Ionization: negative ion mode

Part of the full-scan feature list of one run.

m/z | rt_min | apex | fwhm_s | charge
599.704 | 18.05 | 3.5e1 | 3 | -
350.863 | 18.05 | 2.3e1 | 4 | -
643.647 | 18.05 | 2.1e1 | 4 | -
934.501 | 18.05 | 1.9e1 | 5 | -
305.862 | 18.06 | 3.0e1 | 3 | -
572.704 | 18.06 | 2.7e1 | 4 | -
180.901 | 18.06 | 2.7e1 | 3 | -
800.559 | 18.06 | 2.1e1 | 5 | -
319.806 | 18.06 | 1.7e1 | 5 | -
191.937 | 18.06 | 1.6e1 | 6 | -
638.652 | 18.07 | 3.3e1 | 9 | -
720.632 | 18.07 | 2.1e1 | 3 | -
509.718 | 18.07 | 1.6e1 | 5 | -
694.589 | 18.07 | 1.2e1 | 4 | -
435.722 | 18.08 | 3.3e1 | 3 | -
455.788 | 18.08 | 3.1e1 | 6 | -
183.017 | 18.08 | 2.3e1 | 14 | -
650.646 | 18.08 | 2.0e1 | 4 | -
562.685 | 18.08 | 1.7e1 | 8 | -
144.941 | 18.08 | 1.4e1 | 7 | -
525.715 | 18.09 | 6.9e1 | 6 | -
817.576 | 18.09 | 1.5e1 | 3 | -
128.933 | 18.09 | 9.1e0 | 6 | -
335.800 | 18.10 | 3.1e1 | 4 | -
582.702 | 18.10 | 2.1e1 | 5 | -
552.730 | 18.10 | 1.6e1 | 5 | -
409.776 | 18.10 | 1.3e1 | 4 | -
872.526 | 18.10 | 1.2e1 | 6 | -
134.988 | 18.10 | 1.1e1 | 5 | -
580.714 | 18.10 | 9.9e0 | 3 | -
718.641 | 18.10 | 2.0e1 | 8 | -
129.885 | 18.11 | 2.5e1 | 5 | -
294.836 | 18.11 | 1.4e1 | 4 | -
100.934 | 18.11 | 1.3e1 | 9 | -
150.922 | 18.11 | 1.1e1 | 4 | -
215.861 | 18.11 | 9.3e0 | 3 | -
350.851 | 18.12 | 1.5e1 | 4 | -
274.866 | 18.12 | 1.0e1 | 5 | -
496.730 | 18.13 | 4.3e1 | 5 | -
421.795 | 18.13 | 2.1e1 | 7 | -
470.788 | 18.13 | 1.4e1 | 6 | -
261.875 | 18.14 | 1.5e1 | 3 | -
456.758 | 18.14 | 1.5e1 | 6 | -
348.803 | 18.14 | 1.3e1 | 4 | -
569.731 | 18.14 | 1.2e1 | 7 | -
190.871 | 18.15 | 2.0e1 | 5 | -
459.752 | 18.15 | 1.8e1 | 3 | -
245.804 | 18.15 | 1.3e1 | 5 | -
180.905 | 18.16 | 1.5e1 | 4 | -
712.650 | 18.16 | 1.3e1 | 4 | -
162.931 | 18.16 | 7.8e0 | 3 | -
493.739 | 18.16 | 1.6e1 | 5 | -
481.734 | 18.16 | 1.6e1 | 3 | -
689.640 | 18.16 | 1.2e1 | 6 | -
218.874 | 18.17 | 6.0e1 | 11 | -
152.900 | 18.17 | 3.0e1 | 6 | -
290.801 | 18.17 | 2.6e1 | 3 | -
332.798 | 18.17 | 2.2e1 | 4 | -
105.942 | 18.17 | 1.4e1 | 6 | -
672.633 | 18.17 | 1.3e1 | 6 | -
369.756 | 18.17 | 1.0e1 | 3 | -
650.657 | 18.17 | 1.0e1 | 6 | -
335.794 | 18.18 | 1.7e1 | 4 | -
347.805 | 18.18 | 1.4e1 | 6 | -
492.715 | 18.18 | 1.4e1 | 3 | -
514.735 | 18.18 | 1.0e1 | 4 | -
454.788 | 18.18 | 1.0e1 | 3 | -
104.928 | 18.18 | 7.1e0 | 3 | -
408.796 | 18.19 | 2.3e1 | 6 | -
626.655 | 18.19 | 1.1e1 | 4 | -
165.905 | 18.19 | 1.0e1 | 4 | -
644.613 | 18.19 | 8.3e0 | 3 | -
469.788 | 18.20 | 4.3e1 | 4 | -
457.786 | 18.20 | 1.0e1 | 5 | -
469.773 | 18.21 | 3.0e1 | 5 | -
171.877 | 18.21 | 1.5e1 | 2 | -
658.663 | 18.21 | 1.4e1 | 4 | -
479.741 | 18.21 | 8.1e0 | 3 | -
557.691 | 18.21 | 6.6e0 | 6 | -
152.896 | 18.21 | 3.1e1 | 8 | -
493.734 | 18.21 | 9.1e0 | 6 | -
623.623 | 18.21 | 6.1e0 | 6 | -
755.579 | 18.22 | 1.2e1 | 4 | -
506.727 | 18.22 | 8.0e0 | 6 | -
500.764 | 18.23 | 9.1e0 | 5 | -
420.789 | 18.24 | 2.0e1 | 4 | -
435.726 | 18.24 | 1.5e1 | 5 | -
672.619 | 18.24 | 1.2e1 | 5 | -
331.806 | 18.24 | 9.1e0 | 6 | -
144.948 | 18.24 | 8.4e0 | 5 | -
364.798 | 18.25 | 2.7e1 | 6 | -
512.695 | 18.25 | 9.1e0 | 5 | -
161.902 | 18.26 | 8.5e0 | 5 | -
303.864 | 18.26 | 7.1e0 | 8 | -
560.684 | 18.27 | 1.8e1 | 3 | -
100.936 | 18.27 | 9.9e0 | 5 | -
156.901 | 18.27 | 9.1e0 | 6 | -
100.952 | 18.27 | 8.2e0 | 6 | -
190.879 | 18.27 | 1.3e1 | 3 | -
159.901 | 18.27 | 1.1e1 | 7 | -
